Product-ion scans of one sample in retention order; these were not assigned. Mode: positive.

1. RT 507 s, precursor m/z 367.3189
M/Z       Abund
88.1129   37
89.1159   14
322.3145  2
367.3200  100

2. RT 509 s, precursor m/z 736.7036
M/Z       Abund
88.1132   100
89.1156   11
264.2674  20
265.2693  4
431.2773  5
613.6019  5
630.6186  41
631.6173  85
648.6315  19
649.6331  30
670.6012  7
676.5032  6
701.5638  6
701.5888  6

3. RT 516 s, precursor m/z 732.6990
M/Z       Abund
59.0628   6
177.1191  3
184.0722  67
547.3107  3
547.3593  3
591.5764  6
591.5959  9
591.6304  3
647.6110  16
656.6310  6
656.6653  3
672.5269  3
672.5594  5
672.6204  31
674.6282  13
732.6993  100

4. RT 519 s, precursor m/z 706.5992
M/Z       Abund
59.0629   6
184.0737  5
245.2333  1
264.2636  1
265.2536  1
289.2530  1
355.2812  2
379.2889  1
381.3002  12
405.2985  2
407.3141  7
409.3315  4
433.3287  1
591.5206  2
601.5134  3
601.5417  1
629.5497  7
630.6245  2
646.6202  2
647.5499  1
647.6036  1
648.6389  1
671.5559  1
689.4430  1
689.5729  4
704.4462  1
706.5980  100

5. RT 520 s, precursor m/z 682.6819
M/Z       Abund
59.0631   4
381.2947  4
497.2793  5
552.3368  10
553.3272  9
553.3531  5
608.4076  8
609.3853  7
609.4095  10
619.6115  7
647.5818  9
647.6068  4
665.4600  100
665.5750  9
665.6023  7
682.6799  70

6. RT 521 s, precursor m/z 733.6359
M/Z       Abund
59.0626   9
71.0631   1
184.0739  31
185.0773  6
381.3025  4
382.2955  2
433.3349  3
592.5925  2
592.6158  4
632.6448  3
673.6109  2
716.5779  2
716.6516  3
733.6260  100

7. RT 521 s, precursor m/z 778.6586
M/Z       Abund
221.0457  18
461.2893  5
473.3282  18
713.5868  4
725.5986  7
725.6240  7
731.6148  9
743.6269  100
760.7527  5
761.6283  9
761.6520  4
776.1643  5
778.6512  91

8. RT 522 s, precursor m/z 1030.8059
M/Z       Abund
339.2892  4
575.5150  5
577.5157  46
603.5356  37
658.6210  3
672.6240  2
851.5369  2
863.6890  2
935.5549  11
935.5831  2
970.6201  2
995.6383  6
995.6860  2
995.7430  3
995.7651  3
995.8041  2
1013.7715 9
1030.7942 100

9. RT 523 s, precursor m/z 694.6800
M/Z       Abund
59.0619   8
341.3080  6
342.3099  10
343.3126  6
392.3260  9
393.3254  7
395.3171  43
579.5344  100
603.5312  17
659.5889  24
677.6034  14
694.6801  58

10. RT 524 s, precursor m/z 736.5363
M/Z       Abund
59.0616   8
74.0989   13
88.1140   6
179.0023  26
184.0720  10
194.9890  7
255.2371  4
264.2699  4
431.2870  26
551.4880  5
663.4490  5
683.5527  14
683.5774  5
701.5407  11
701.5814  100
719.4902  7
719.5212  30
719.5858  25
723.5717  10

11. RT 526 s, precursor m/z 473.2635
M/Z       Abund
59.0638   14
88.1188   1
208.9470  1
301.1385  6
352.9616  2
357.1583  2
413.2588  12
413.2876  3
414.2634  1
415.2134  1
415.2695  2
473.2666  100

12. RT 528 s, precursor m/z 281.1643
M/Z       Abund
149.0231  62
150.0260  89
151.0284  100
205.0858  4
206.0881  9
207.0905  22
281.1643  26

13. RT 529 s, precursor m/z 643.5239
M/Z       Abund
313.2750  12
314.2785  11
341.3056  22
342.3079  25
369.3355  10
370.3400  13
607.5671  4
608.5707  100
626.5793  6
643.5285  37

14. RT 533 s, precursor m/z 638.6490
M/Z       Abund
270.2738  4
284.2968  7
339.2880  44
354.3731  5
603.5331  72
620.6346  66
621.3056  3
621.5529  5
638.6428  100

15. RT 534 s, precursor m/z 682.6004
M/Z       Abund
381.3004  8
383.3142  27
409.3262  16
497.2819  5
521.4653  7
552.3378  5
553.3268  11
577.5229  17
608.3934  7
609.3990  23
647.6021  4
664.6578  6
664.6806  5
665.4604  93
682.6045  100

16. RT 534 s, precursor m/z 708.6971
M/Z       Abund
59.0627   12
381.2992  16
409.3318  73
603.5358  37
631.5678  10
632.6363  4
708.6934  100

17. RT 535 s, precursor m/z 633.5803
M/Z       Abund
252.2676  9
253.2737  7
264.2683  100
265.2717  78
282.2789  15
283.2830  12
603.6238  9
615.6266  41

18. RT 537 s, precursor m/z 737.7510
M/Z       Abund
59.0623   2
74.0984   1
88.1120   17
179.0049  3
180.0007  2
194.9955  1
264.2576  1
264.2774  2
431.2817  1
432.2786  2
432.2989  3
450.2962  2
579.5123  2
579.5425  4
580.3621  1
614.6209  1
632.6400  12
632.6609  1
650.6423  10
684.5643  5
702.5597  5
702.5831  11
720.4759  1
720.5142  5
720.5461  4
720.5995  4
737.7505  100

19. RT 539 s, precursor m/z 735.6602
M/Z       Abund
59.0623   69
102.1267  19
184.0719  100
184.0942  7
185.0760  28
357.9839  14
381.2928  7
409.3373  40
410.3458  44
435.3468  30
436.3566  54
437.3753  8
463.3769  27
491.3919  8
492.4149  12
518.4065  21
520.4548  12
548.4933  8
550.4808  11
630.5674  66
634.6431  39
634.6697  14
658.5974  14
699.5953  24
699.6205  10
700.4215  14
718.5892  36
733.2029  20

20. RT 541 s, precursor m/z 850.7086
M/Z       Abund
295.0610  2
523.3848  2
523.4142  4
533.4531  6
533.4753  4
547.3655  2
549.4930  6
550.4825  7
551.4287  6
551.4494  3
551.5059  13
559.4656  2
561.4848  4
563.5025  5
575.5026  12
577.5164  24
578.5335  4
579.5471  2
587.5093  5
631.5587  2
785.6310  2
790.5477  2
799.6268  7
799.6620  5
815.6489  8
815.7012  30
833.6912  4
850.7199  100

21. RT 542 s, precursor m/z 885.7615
M/Z       Abund
575.5089  22
586.4830  100
603.5335  85
614.5204  7
713.5666  4
755.5798  8
769.5930  8
867.7144  11

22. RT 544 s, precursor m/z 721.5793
M/Z       Abund
59.0617   3
338.2757  1
341.3030  2
342.3067  1
397.2741  7
419.3438  2
420.3627  2
423.3876  1
635.6595  1
685.5988  1
686.6133  27
704.6246  7
721.5721  100

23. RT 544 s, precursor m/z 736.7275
M/Z       Abund
59.0630   8
74.0970   6
88.1127   4
178.9994  28
184.0744  6
194.9908  5
431.2826  40
437.3333  7
493.4207  6
519.4304  6
547.4468  5
635.6562  10
663.4754  10
683.5568  34
701.5739  100
701.6099  10
719.5217  6
719.5395  10
719.5742  24
719.6114  9
736.7202  54

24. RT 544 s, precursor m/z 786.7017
M/Z       Abund
88.1125   13
184.0724  100
786.7011  94

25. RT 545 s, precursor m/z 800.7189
M/Z       Abund
59.0599   1
60.0836   1
102.1267  17
184.0755  5
391.2805  4
392.2983  4
659.5779  12
659.6041  10
674.6469  2
696.6156  1
699.5616  4
713.4480  5
800.7078  100

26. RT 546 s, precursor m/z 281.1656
M/Z       Abund
121.0280  4
149.0232  55
150.0266  82
151.0278  100
206.0880  8
207.0906  18
281.1630  27

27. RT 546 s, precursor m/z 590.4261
M/Z       Abund
133.0848  5
177.1063  1
209.1124  1
221.1295  1
247.2102  4
253.1441  1
291.2314  4
291.2409  1
317.2503  1
335.2657  2
427.3094  2
447.2667  5
573.3879  12
573.4117  13
590.4216  100

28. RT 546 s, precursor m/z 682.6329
M/Z       Abund
339.2905  8
383.3348  7
383.3560  6
496.2597  11
497.2664  8
552.3237  7
553.3362  7
609.3973  26
647.5988  76
665.4581  100
665.6059  6
682.6275  72

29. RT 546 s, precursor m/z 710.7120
M/Z       Abund
411.3460  27
439.3765  44
465.3942  36
467.4103  25
493.4256  100
521.4547  32
675.6131  10
710.7169  14

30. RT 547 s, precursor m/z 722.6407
M/Z       Abund
59.0629   14
177.1104  4
245.1878  8
395.3166  8
397.2681  5
405.3495  6
423.3500  100
452.2462  4
507.4529  5
522.5024  4
522.5353  16
540.5349  14
603.5347  49
607.5540  7
631.5646  15
663.4501  6
687.6208  15
704.6903  6
705.4752  11
705.5051  20
705.6082  7
705.6345  8

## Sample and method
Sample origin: Homo sapiens
Strain: HuH-7_Lok
Medium: delipidated serum DMEM
Dose: 200 µM oleate for 24 h
Material: HuH-7_Lok liver cell line cells
Treatment: BSA-oleate
Genotype: PNPLA3 I148M variant overexpression
Title: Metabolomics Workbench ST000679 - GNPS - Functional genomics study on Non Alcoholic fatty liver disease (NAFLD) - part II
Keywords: Metabolomics Workbench, ST000679, MS analysis
Repository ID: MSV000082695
